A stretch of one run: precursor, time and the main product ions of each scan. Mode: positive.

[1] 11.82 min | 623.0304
<m_z>120.0848 167.9950 204.9768 237.0038 245.9392 269.9323 276.0504 289.9400 331.9475 333.9474 351.9528 353.9587 371.9647 391.9742 393.9648 411.9746 413.9688 415.9753 416.9549 455.9886 457.9815 475.9909 477.9892 540.0040 541.0088 558.0096 602.0280 623.0309</m_z>
<RelativeIntensity>0.05 0.05 0.05 0.04 0.05 0.07 0.05 0.08 0.04 0.13 0.15 0.07 0.05 0.04 0.23 0.05 0.13 0.19 0.07 0.17 0.05 0.15 0.42 0.79 0.10 0.26 0.06 1.00</RelativeIntensity>

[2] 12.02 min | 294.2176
<m_z>108.0854 125.0692 134.0980 137.0701 138.0717 140.9612 158.0636 162.0908 180.1001 192.0850 193.1355 201.1011 219.1504 220.1109 221.1637 237.1257 247.1064 247.1461 248.1466 249.1606 250.1644 292.2050 294.2146</m_z>
<RelativeIntensity>0.05 0.37 0.13 0.34 0.10 0.05 0.07 0.06 0.06 0.05 0.15 0.06 0.07 0.08 0.33 0.22 0.06 0.31 0.17 1.00 0.17 0.21 0.50</RelativeIntensity>

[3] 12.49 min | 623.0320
<m_z>125.0810 176.0659 222.9784 247.9977 289.9454 291.9393 311.0881 331.9532 351.9610 353.9535 369.1082 393.9668 413.9738 415.9723 455.9854 457.9822 475.9972 477.9891 540.0071 541.0078 558.0047 558.0464 619.4916 620.2628 620.4929 621.3494 621.4947 623.0287</m_z>
<RelativeIntensity>0.15 0.10 0.10 0.12 0.10 0.10 0.11 0.14 0.10 0.11 0.09 0.27 0.22 0.15 0.12 0.16 0.16 0.34 1.00 0.17 0.43 0.15 0.14 0.11 0.18 0.09 0.14 0.61</RelativeIntensity>

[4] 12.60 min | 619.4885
<m_z>102.9774 214.0484 225.1274 281.0953 292.9227 299.2595 303.2453 321.2396 351.9678 371.9652 377.2632 393.9659 415.9697 475.9981 477.9875 540.0096 558.0061 616.5755 617.2338 617.4266 619.4918</m_z>
<RelativeIntensity>0.12 0.10 0.10 0.12 0.16 0.14 0.11 0.19 0.12 0.12 0.10 0.17 0.17 0.15 0.28 0.74 0.14 0.21 0.11 0.11 1.00</RelativeIntensity>

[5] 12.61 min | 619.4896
<m_z>156.0777 182.9757 192.0615 225.1257 233.9555 275.1316 282.0755 299.2605 321.2416 322.2461 331.9525 374.2115 388.1382 393.9662 413.9790 415.9740 425.1664 455.9919 475.9772 476.0005 477.9873 513.2531 540.0027 541.0095 558.0129 616.5771 617.4811 619.4855</m_z>
<RelativeIntensity>0.15 0.11 0.12 0.13 0.12 0.11 0.12 0.13 0.17 0.14 0.15 0.12 0.12 0.15 0.25 0.24 0.12 0.18 0.14 0.17 0.40 0.12 1.00 0.13 0.29 0.13 0.20 0.88</RelativeIntensity>

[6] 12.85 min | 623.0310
<m_z>132.9863 146.0004 208.1978 213.0569 254.9277 267.9465 274.9359 290.9306 299.0325 311.9441 333.9461 353.9625 371.9780 381.1514 393.9646 413.9800 415.9643 455.9897 475.9881 477.9811 540.0036 540.9992 558.0106 619.4947 620.1584 620.3916 620.4964 623.0313</m_z>
<RelativeIntensity>0.15 0.13 0.11 0.12 0.12 0.16 0.23 0.14 0.12 0.17 0.14 0.22 0.14 0.12 0.26 0.31 0.11 0.29 0.18 0.34 0.96 0.12 0.13 0.12 0.15 0.15 0.15 1.00</RelativeIntensity>

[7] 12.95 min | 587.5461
<m_z>175.0313 182.0166 212.0739 247.9957 254.0020 282.2993 321.1667 328.1213 335.9731 396.1443 423.1433 456.1339 542.2383 585.2297 585.2889 587.5469</m_z>
<RelativeIntensity>0.04 0.03 0.03 0.06 0.03 0.02 0.03 0.03 0.03 0.03 0.04 0.04 0.03 0.02 0.02 1.00</RelativeIntensity>

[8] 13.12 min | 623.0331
<m_z>125.9913 289.9421 291.9370 331.9529 351.9589 353.9555 373.9653 393.9697 395.9681 413.9762 415.9711 455.9865 457.9817 475.9924 477.9881 540.0048 541.0085 558.0142 623.0328</m_z>
<RelativeIntensity>0.05 0.06 0.04 0.09 0.07 0.04 0.05 0.19 0.04 0.12 0.14 0.18 0.06 0.18 0.38 0.90 0.11 0.26 1.00</RelativeIntensity>

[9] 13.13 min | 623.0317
<m_z>289.9433 329.9602 331.9535 333.9486 351.9597 352.9426 353.9541 393.9704 395.9669 413.9761 415.9730 455.9872 457.9843 475.9940 477.9880 478.9920 540.0060 541.0101 558.0171 623.0306</m_z>
<RelativeIntensity>0.07 0.04 0.14 0.05 0.10 0.04 0.05 0.19 0.05 0.15 0.15 0.19 0.06 0.18 0.40 0.05 1.00 0.13 0.34 0.94</RelativeIntensity>

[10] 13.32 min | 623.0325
<m_z>269.9347 287.9479 289.9441 290.9276 329.9579 331.9539 351.9601 353.9539 393.9704 395.9657 413.9761 415.9723 455.9881 457.9834 475.9935 477.9893 478.9875 540.0056 541.0073 558.0162 623.0322</m_z>
<RelativeIntensity>0.05 0.05 0.07 0.05 0.04 0.13 0.08 0.06 0.24 0.05 0.15 0.13 0.23 0.08 0.24 0.39 0.05 1.00 0.13 0.38 1.00</RelativeIntensity>

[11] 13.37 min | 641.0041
<m_z>129.1038 152.0578 154.0637 155.0820 183.1515 188.0971 195.1136 201.1244 217.1169 229.1250 244.1305 280.0117 327.1749 334.1093 355.1649 360.1211 373.9234 386.1477 457.8937 520.0218 520.8681 525.0330 539.6845 581.4631 602.0214 620.7452 622.0243 622.0767</m_z>
<RelativeIntensity>0.41 0.28 0.32 0.31 0.36 0.30 0.29 0.35 0.39 0.30 0.50 0.30 0.53 0.30 0.33 0.31 0.31 0.32 0.30 0.32 0.29 0.31 0.29 0.29 1.00 0.36 0.50 0.36</RelativeIntensity>

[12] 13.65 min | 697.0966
<m_z>540.0068 622.0266 623.0276</m_z>
<RelativeIntensity>0.11 1.00 0.18</RelativeIntensity>

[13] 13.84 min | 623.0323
<m_z>289.9426 291.9384 331.9543 351.9602 373.9642 393.9707 395.9655 413.9764 415.9719 455.9876 457.9818 475.9939 477.9895 478.9868 540.0060 541.0074 558.0165 623.0311</m_z>
<RelativeIntensity>0.06 0.04 0.10 0.08 0.04 0.21 0.04 0.12 0.13 0.19 0.06 0.23 0.36 0.04 0.98 0.11 0.32 1.00</RelativeIntensity>

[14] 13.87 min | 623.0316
<m_z>289.9426 331.9541 351.9597 353.9562 373.9622 393.9707 395.9658 413.9763 415.9742 455.9875 457.9853 475.9946 477.9897 540.0064 541.0078 558.0171 559.0222 623.0325</m_z>
<RelativeIntensity>0.07 0.12 0.10 0.06 0.04 0.19 0.04 0.13 0.14 0.20 0.05 0.23 0.40 1.00 0.11 0.36 0.05 0.93</RelativeIntensity>

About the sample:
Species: Cutibacterium acnes
MS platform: maXis
Study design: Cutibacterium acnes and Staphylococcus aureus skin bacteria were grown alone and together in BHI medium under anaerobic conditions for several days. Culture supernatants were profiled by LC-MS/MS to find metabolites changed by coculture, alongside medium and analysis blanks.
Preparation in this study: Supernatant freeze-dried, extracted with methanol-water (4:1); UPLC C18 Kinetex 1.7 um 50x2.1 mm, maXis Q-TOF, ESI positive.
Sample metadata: treatment: monoculture; time: day 8; extract: methanol-water (4:1); medium: BHI broth, anaerobic; strain: KPA171202; material: culture supernatant
Data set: C.acnes and S.aureus BHI coculture
Accession: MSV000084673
